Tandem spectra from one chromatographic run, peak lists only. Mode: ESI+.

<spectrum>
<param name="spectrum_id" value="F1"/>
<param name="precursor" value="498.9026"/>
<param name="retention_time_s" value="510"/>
<mz>226.951 158.968 294.937 467.279 429.298 430.915 431.065 319.193 496.326 496.819 160.970 362.921 432.331 227.196 495.799 226.872 153.994 491.223 236.132 322.730 332.231 227.046 418.094</mz>
<intensity>1.00 0.30 0.27 0.23 0.20 0.18 0.18 0.17 0.17 0.15 0.14 0.14 0.13 0.13 0.13 0.13 0.12 0.12 0.11 0.07 0.07 0.04 0.04</intensity>
</spectrum>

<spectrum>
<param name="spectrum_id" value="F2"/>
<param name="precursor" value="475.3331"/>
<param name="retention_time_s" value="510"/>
<mz>475.329 473.306 301.952 390.879 442.763 270.972 473.374 275.179 457.368 269.971 473.338 324.657 470.131 316.142 328.098</mz>
<intensity>1.00 0.68 0.61 0.58 0.44 0.42 0.38 0.35 0.35 0.34 0.34 0.25 0.16 0.15 0.14</intensity>
</spectrum>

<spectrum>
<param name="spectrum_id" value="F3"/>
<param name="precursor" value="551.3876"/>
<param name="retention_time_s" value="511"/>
<mz>551.385 261.255 549.371 294.927 399.288 337.087 411.252 434.907 485.311 549.320 503.874 547.279 412.900 413.268 468.892 548.381 441.285 431.903 422.226</mz>
<intensity>1.00 0.56 0.49 0.45 0.44 0.41 0.40 0.40 0.39 0.39 0.38 0.35 0.32 0.32 0.32 0.29 0.28 0.17 0.13</intensity>
</spectrum>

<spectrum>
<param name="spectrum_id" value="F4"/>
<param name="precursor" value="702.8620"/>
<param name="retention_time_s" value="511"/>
<mz>430.913 226.950 498.913 158.962 566.883 364.924 662.585 702.866 699.958 432.927 90.986 299.170 363.223 364.978 294.930 301.001 377.243 297.829 567.884 568.888 699.500 160.962 362.930 687.430 255.029 499.923 568.086 497.230 362.776 446.430 431.914 519.369</mz>
<intensity>1.00 0.86 0.55 0.52 0.31 0.30 0.28 0.28 0.27 0.26 0.24 0.24 0.24 0.23 0.23 0.23 0.22 0.21 0.21 0.19 0.19 0.18 0.18 0.18 0.17 0.17 0.17 0.16 0.15 0.14 0.14 0.12</intensity>
</spectrum>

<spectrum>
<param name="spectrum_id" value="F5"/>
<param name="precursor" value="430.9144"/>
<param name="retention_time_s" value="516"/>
<mz>226.950 362.930 360.328 428.230 219.103 227.945 294.954 158.961 180.984 117.053 283.082 429.046 289.142 188.048 361.322 428.387 229.135 365.096 429.285 429.335 393.353 228.861 227.040 423.839 271.270</mz>
<intensity>1.00 0.42 0.36 0.35 0.31 0.30 0.26 0.23 0.22 0.21 0.21 0.21 0.20 0.19 0.19 0.19 0.18 0.18 0.17 0.15 0.13 0.12 0.08 0.04 0.03</intensity>
</spectrum>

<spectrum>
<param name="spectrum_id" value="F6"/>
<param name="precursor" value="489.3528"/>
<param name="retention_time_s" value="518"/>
<mz>489.353 403.176 113.990 487.164 172.114 487.379 116.052 434.975 441.115 378.714 442.416 352.894 444.994 486.343 360.328 356.286 360.377</mz>
<intensity>1.00 0.19 0.17 0.15 0.15 0.15 0.14 0.14 0.14 0.13 0.13 0.13 0.11 0.11 0.09 0.07 0.05</intensity>
</spectrum>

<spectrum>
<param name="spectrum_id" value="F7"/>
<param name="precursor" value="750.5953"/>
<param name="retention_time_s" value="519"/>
<mz>413.263 710.384 414.272 709.364 301.143 747.505 710.427 725.489 680.472 302.141 698.459 107.967 125.060 388.176 616.094 361.326 415.261 713.977 402.321 296.180 417.284 331.143 170.888 696.349 748.712 408.404 711.378 447.903 711.427 129.124 391.079 257.077 360.316 409.253 714.892 416.171</mz>
<intensity>1.00 0.23 0.23 0.17 0.13 0.10 0.10 0.09 0.09 0.09 0.09 0.08 0.08 0.08 0.08 0.08 0.08 0.08 0.07 0.07 0.07 0.07 0.07 0.07 0.07 0.07 0.06 0.06 0.06 0.06 0.06 0.06 0.06 0.06 0.06 0.06</intensity>
</spectrum>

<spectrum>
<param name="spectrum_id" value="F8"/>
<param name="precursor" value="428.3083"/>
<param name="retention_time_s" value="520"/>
<mz>226.955 360.328 135.122 165.987 158.968 294.944 227.953 409.325 426.289 425.285 180.995 385.166 361.330 226.171 412.221 423.474 345.334</mz>
<intensity>1.00 0.47 0.24 0.21 0.18 0.17 0.16 0.16 0.16 0.15 0.14 0.14 0.13 0.09 0.07 0.06 0.02</intensity>
</spectrum>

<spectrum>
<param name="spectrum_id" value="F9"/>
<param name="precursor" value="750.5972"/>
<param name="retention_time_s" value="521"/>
<mz>413.268 712.395 710.379 695.331 414.267 684.330 709.393 158.958 242.843 421.271 655.326 748.518 237.050 351.057 419.262 433.249 678.915 734.388 747.444 255.061 402.034 693.331 505.211 404.203 493.333 631.419 320.877 417.329 249.048 391.276 656.927 709.125 731.446 748.865 704.490 707.303</mz>
<intensity>1.00 0.77 0.61 0.54 0.46 0.43 0.43 0.36 0.36 0.36 0.33 0.33 0.31 0.31 0.31 0.31 0.30 0.28 0.28 0.28 0.28 0.28 0.27 0.26 0.26 0.26 0.25 0.25 0.25 0.25 0.25 0.25 0.25 0.25 0.24 0.24</intensity>
</spectrum>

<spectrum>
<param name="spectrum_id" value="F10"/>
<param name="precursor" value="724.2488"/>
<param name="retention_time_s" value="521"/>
<mz>686.249 667.197 709.867 415.104 721.479 721.507 361.050 395.148 399.090 689.436 590.267 166.167 329.031 455.182 658.601 680.685 415.266 472.152 334.014 685.437 686.236 722.608 135.112 297.126 467.227 669.206 685.222 158.961 724.248 324.326 549.196 585.485 331.038 681.599 720.443 720.500</mz>
<intensity>1.00 0.93 0.81 0.78 0.75 0.75 0.72 0.69 0.69 0.69 0.68 0.66 0.66 0.66 0.66 0.66 0.65 0.65 0.63 0.63 0.62 0.62 0.60 0.60 0.59 0.59 0.59 0.57 0.57 0.56 0.56 0.56 0.54 0.54 0.54 0.54</intensity>
</spectrum>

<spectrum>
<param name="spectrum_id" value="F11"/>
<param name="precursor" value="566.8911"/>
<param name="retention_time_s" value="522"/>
<mz>362.933 226.953 430.915 233.071 162.938 493.121 363.918 431.904 435.265 437.877 564.393 432.935 282.299 498.908 158.964 550.437 499.142 222.217 173.041 563.424 432.272 519.061 228.013 312.902 438.522 294.943 564.426 227.103 430.730 499.466</mz>
<intensity>1.00 0.66 0.63 0.27 0.26 0.24 0.24 0.23 0.23 0.23 0.23 0.22 0.21 0.19 0.18 0.18 0.17 0.17 0.15 0.15 0.15 0.15 0.14 0.14 0.14 0.10 0.09 0.08 0.08 0.04</intensity>
</spectrum>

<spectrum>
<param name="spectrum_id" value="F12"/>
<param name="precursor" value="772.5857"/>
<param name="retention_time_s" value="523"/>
<mz>772.589 505.328 566.877 226.947 430.921 506.334 498.899 567.913 769.505 770.471 295.946 158.966 442.779 102.119 379.911 705.530 752.561 770.874 389.392 431.279 634.890 216.920 378.907 583.987 431.920 503.325 227.946 286.178 498.954 583.872 702.855 238.247 304.085 417.300 573.030 613.468</mz>
<intensity>1.00 0.84 0.69 0.51 0.31 0.31 0.27 0.20 0.19 0.19 0.17 0.17 0.17 0.16 0.16 0.16 0.15 0.15 0.15 0.15 0.14 0.14 0.14 0.14 0.14 0.13 0.13 0.13 0.13 0.13 0.13 0.12 0.12 0.12 0.12 0.12</intensity>
</spectrum>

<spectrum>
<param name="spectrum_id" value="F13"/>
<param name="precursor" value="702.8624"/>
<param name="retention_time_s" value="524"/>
<mz>362.925 430.911 431.917 158.962 567.894 498.914 363.906 700.385 700.501 226.947 445.236 508.365 365.141 566.792 362.241 360.324 634.863 599.777 432.908 135.052 491.315 587.528 336.189 571.787 306.175 505.394 671.529 294.937 519.369 417.198 299.914 635.861 613.458</mz>
<intensity>1.00 0.98 0.55 0.49 0.46 0.37 0.33 0.33 0.27 0.27 0.25 0.25 0.24 0.24 0.24 0.23 0.23 0.22 0.21 0.21 0.21 0.21 0.20 0.20 0.20 0.20 0.20 0.19 0.18 0.17 0.16 0.16 0.16</intensity>
</spectrum>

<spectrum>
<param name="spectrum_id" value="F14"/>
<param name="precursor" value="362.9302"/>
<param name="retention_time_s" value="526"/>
<mz>226.952 158.964 361.192 301.094 227.085 159.079</mz>
<intensity>1.00 0.37 0.31 0.25 0.11 0.07</intensity>
</spectrum>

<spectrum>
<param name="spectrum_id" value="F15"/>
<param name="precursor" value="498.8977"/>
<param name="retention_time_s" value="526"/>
<mz>226.949 362.926 496.995 118.002 430.912 496.321 123.116 158.963 493.961 360.339 431.941 294.926 496.259 101.002 227.115 149.133 495.275 227.169 297.228 361.738 229.201</mz>
<intensity>1.00 0.35 0.31 0.26 0.25 0.24 0.22 0.21 0.19 0.18 0.17 0.17 0.17 0.15 0.13 0.12 0.12 0.11 0.09 0.09 0.08</intensity>
</spectrum>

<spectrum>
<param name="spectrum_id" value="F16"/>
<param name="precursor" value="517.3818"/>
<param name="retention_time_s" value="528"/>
<mz>517.387 515.332 449.927 379.926 468.879 515.452 226.947 121.108 510.135 451.338</mz>
<intensity>1.00 0.59 0.48 0.44 0.42 0.38 0.37 0.32 0.29 0.10</intensity>
</spectrum>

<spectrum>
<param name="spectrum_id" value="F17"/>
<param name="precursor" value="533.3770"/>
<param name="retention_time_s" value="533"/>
<mz>533.384 362.927 226.960 265.960 464.316 531.372 215.971 530.313 223.096 531.454 430.920 503.107 255.230 520.114 526.155 496.238 527.745 495.219 527.973 531.276</mz>
<intensity>1.00 0.35 0.23 0.20 0.20 0.19 0.18 0.18 0.16 0.15 0.15 0.15 0.13 0.12 0.11 0.09 0.07 0.05 0.05 0.05</intensity>
</spectrum>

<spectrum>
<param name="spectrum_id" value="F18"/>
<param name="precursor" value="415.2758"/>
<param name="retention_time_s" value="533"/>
<mz>413.270 413.326 345.811 166.090 297.280 213.161 173.827 412.670 168.999</mz>
<intensity>1.00 0.84 0.63 0.44 0.38 0.26 0.22 0.21 0.06</intensity>
</spectrum>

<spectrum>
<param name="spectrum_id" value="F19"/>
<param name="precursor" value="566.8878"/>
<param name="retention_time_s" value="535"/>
<mz>430.916 226.951 362.928 430.848 431.911 498.887 438.189 377.816 564.157 286.216 294.949 533.360 158.962 227.960 497.360 125.054 152.180 360.910 228.948 432.951 213.123 350.237 404.908 182.041 564.412 313.878 376.981 550.017 432.252 553.458 557.624 432.757 434.672 229.186 513.693 431.408</mz>
<intensity>1.00 0.95 0.93 0.43 0.42 0.42 0.40 0.37 0.37 0.35 0.35 0.34 0.33 0.33 0.33 0.32 0.32 0.32 0.32 0.31 0.28 0.28 0.28 0.25 0.23 0.22 0.22 0.22 0.21 0.21 0.21 0.18 0.16 0.15 0.13 0.11</intensity>
</spectrum>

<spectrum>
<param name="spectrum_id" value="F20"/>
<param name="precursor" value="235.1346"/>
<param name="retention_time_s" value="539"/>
<mz>225.023 179.075 108.930</mz>
<intensity>1.00 0.84 0.73</intensity>
</spectrum>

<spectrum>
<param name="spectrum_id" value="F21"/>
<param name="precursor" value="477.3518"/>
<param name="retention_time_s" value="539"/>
<mz>477.356 475.309 382.432 263.137 421.244 475.808 365.228 468.310 270.972 366.904 469.698 430.944 475.752 424.076 475.235</mz>
<intensity>1.00 0.36 0.22 0.21 0.19 0.19 0.19 0.18 0.16 0.15 0.14 0.13 0.09 0.06 0.05</intensity>
</spectrum>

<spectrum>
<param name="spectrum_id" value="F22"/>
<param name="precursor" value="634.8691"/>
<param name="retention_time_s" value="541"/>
<mz>226.951 362.925 430.913 257.144 396.878 432.917 363.934 329.883 391.122 533.368 434.870 574.365 294.943 393.191 321.679 365.982 498.900 158.962 431.920 567.934 191.103 493.226 632.458 311.231 634.863 364.936 227.952 430.465 120.004 366.192 631.917 633.129 393.380 631.432 434.156</mz>
<intensity>1.00 0.59 0.49 0.17 0.17 0.17 0.17 0.16 0.16 0.16 0.16 0.15 0.15 0.15 0.14 0.14 0.13 0.13 0.13 0.13 0.12 0.12 0.12 0.12 0.12 0.11 0.11 0.11 0.10 0.10 0.10 0.10 0.10 0.09 0.08</intensity>
</spectrum>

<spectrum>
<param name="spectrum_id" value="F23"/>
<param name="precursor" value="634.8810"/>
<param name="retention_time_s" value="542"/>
<mz>430.913 498.901 226.951 362.925 630.648 432.950 498.834 377.227 294.935 377.258 90.976 361.132 558.855 632.168 628.121 435.206 566.881 632.894 158.961 261.277 363.937 631.410 183.801 211.082 275.155 317.176 631.488 301.077 634.883 329.129 364.947 377.386 622.592 280.226 341.840</mz>
<intensity>1.00 0.66 0.53 0.51 0.23 0.21 0.20 0.20 0.19 0.19 0.19 0.18 0.18 0.18 0.17 0.17 0.17 0.17 0.17 0.16 0.15 0.15 0.15 0.14 0.14 0.13 0.13 0.13 0.13 0.12 0.12 0.11 0.11 0.11 0.11</intensity>
</spectrum>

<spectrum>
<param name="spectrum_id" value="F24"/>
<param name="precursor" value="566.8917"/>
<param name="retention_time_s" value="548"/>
<mz>430.914 226.953 362.926 294.933 158.965 429.281 431.292 398.140 431.918 335.387 280.350 433.357 316.985 227.955 499.915 564.423 239.089 261.754 362.814 497.382 498.905 563.442 363.933 467.330 565.277 308.258 434.708 226.986 434.111 363.353 221.816 229.267 446.521</mz>
<intensity>1.00 0.89 0.59 0.34 0.23 0.22 0.20 0.20 0.19 0.18 0.18 0.17 0.17 0.17 0.16 0.16 0.15 0.15 0.15 0.14 0.14 0.14 0.12 0.12 0.12 0.12 0.11 0.09 0.08 0.06 0.06 0.04 0.02</intensity>
</spectrum>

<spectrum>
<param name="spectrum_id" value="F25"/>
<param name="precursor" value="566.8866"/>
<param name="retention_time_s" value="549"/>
<mz>430.913 226.952 294.938 362.926 158.962 563.381 498.891 446.839 411.361 565.261 227.952 565.372 363.907 364.940 534.326 563.428 429.294 499.906 563.339 296.982 564.421 230.040 315.162 397.461 151.939 185.890 293.132 485.439 496.402 497.284 363.933 292.216 432.930 363.782 298.842</mz>
<intensity>1.00 0.85 0.61 0.58 0.38 0.31 0.25 0.22 0.22 0.21 0.19 0.19 0.18 0.18 0.18 0.17 0.14 0.14 0.14 0.14 0.14 0.12 0.12 0.12 0.11 0.11 0.11 0.11 0.11 0.11 0.10 0.09 0.08 0.07 0.02</intensity>
</spectrum>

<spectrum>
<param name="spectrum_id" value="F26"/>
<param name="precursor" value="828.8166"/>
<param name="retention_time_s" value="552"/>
<mz>226.955 624.849 207.108 216.924 745.438 651.404 275.879 410.115 797.589 661.608 692.717 608.863 429.929 170.085 338.892 626.896 776.839 378.795 420.886 694.835 352.897 266.210 539.500 702.885 760.813 764.573 458.155 573.317 632.434 735.457 820.499 515.219 692.822 158.966 430.928 432.939</mz>
<intensity>1.00 0.57 0.51 0.51 0.49 0.48 0.47 0.47 0.46 0.45 0.44 0.43 0.40 0.38 0.38 0.38 0.38 0.37 0.37 0.37 0.35 0.34 0.34 0.34 0.34 0.34 0.33 0.33 0.33 0.33 0.33 0.31 0.31 0.30 0.30 0.30</intensity>
</spectrum>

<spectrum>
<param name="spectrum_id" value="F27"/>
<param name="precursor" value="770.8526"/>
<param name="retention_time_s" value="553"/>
<mz>498.900 226.950 430.912 634.866 566.882 158.962 386.696 753.481 770.846 343.144 460.899 702.872 261.172 749.536 162.912 362.924 746.828 226.975 408.255 431.330 495.906 635.863 501.916 547.621 749.204 249.111 422.881 639.019 701.599 211.245 401.196 636.887 703.873 766.512 92.983 431.916</mz>
<intensity>1.00 0.98 0.76 0.64 0.36 0.26 0.24 0.23 0.20 0.20 0.20 0.20 0.19 0.19 0.18 0.18 0.18 0.16 0.16 0.16 0.16 0.16 0.16 0.16 0.16 0.15 0.15 0.15 0.15 0.14 0.14 0.14 0.14 0.14 0.14 0.14</intensity>
</spectrum>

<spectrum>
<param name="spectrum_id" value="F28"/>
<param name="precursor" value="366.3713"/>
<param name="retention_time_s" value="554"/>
<mz>366.374 159.972 184.899 267.895 135.041 227.959 114.092 180.955 351.357 167.129 350.282 252.871 282.300 298.961 286.698 347.238 158.969 198.190 211.239 296.297 348.195 324.331 230.974 226.953 291.160 331.334 314.069 349.347 350.351</mz>
<intensity>1.00 0.15 0.15 0.15 0.15 0.14 0.13 0.13 0.13 0.12 0.12 0.11 0.11 0.11 0.10 0.10 0.10 0.10 0.09 0.09 0.09 0.08 0.08 0.08 0.08 0.07 0.06 0.06 0.06</intensity>
</spectrum>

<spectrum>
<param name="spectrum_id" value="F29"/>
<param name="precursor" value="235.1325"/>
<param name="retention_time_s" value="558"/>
<mz>235.129 213.885 219.147 197.876 220.789</mz>
<intensity>1.00 0.25 0.23 0.18 0.14</intensity>
</spectrum>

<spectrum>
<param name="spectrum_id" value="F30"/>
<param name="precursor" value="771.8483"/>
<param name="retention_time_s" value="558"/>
<mz>226.950 430.915 634.862 702.855 158.963 566.876 498.902 362.922 263.092 770.139 735.709 769.644 90.971 102.067 767.628 768.092 635.889 499.914 364.936 430.425 704.872 432.917 499.327 271.158 705.450 227.952 431.858 558.360 709.717 261.100 431.920 473.281 704.652 369.352 681.442</mz>
<intensity>1.00 0.69 0.46 0.40 0.37 0.36 0.34 0.27 0.24 0.24 0.22 0.20 0.19 0.18 0.18 0.17 0.16 0.16 0.15 0.15 0.15 0.15 0.15 0.14 0.14 0.13 0.13 0.13 0.13 0.12 0.12 0.12 0.12 0.12 0.12</intensity>
</spectrum>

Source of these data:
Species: Homo sapiens
Mass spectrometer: maXis
Preparation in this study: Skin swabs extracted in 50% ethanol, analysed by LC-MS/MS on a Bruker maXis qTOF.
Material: facial skin swab
Time: day 2
Dataset: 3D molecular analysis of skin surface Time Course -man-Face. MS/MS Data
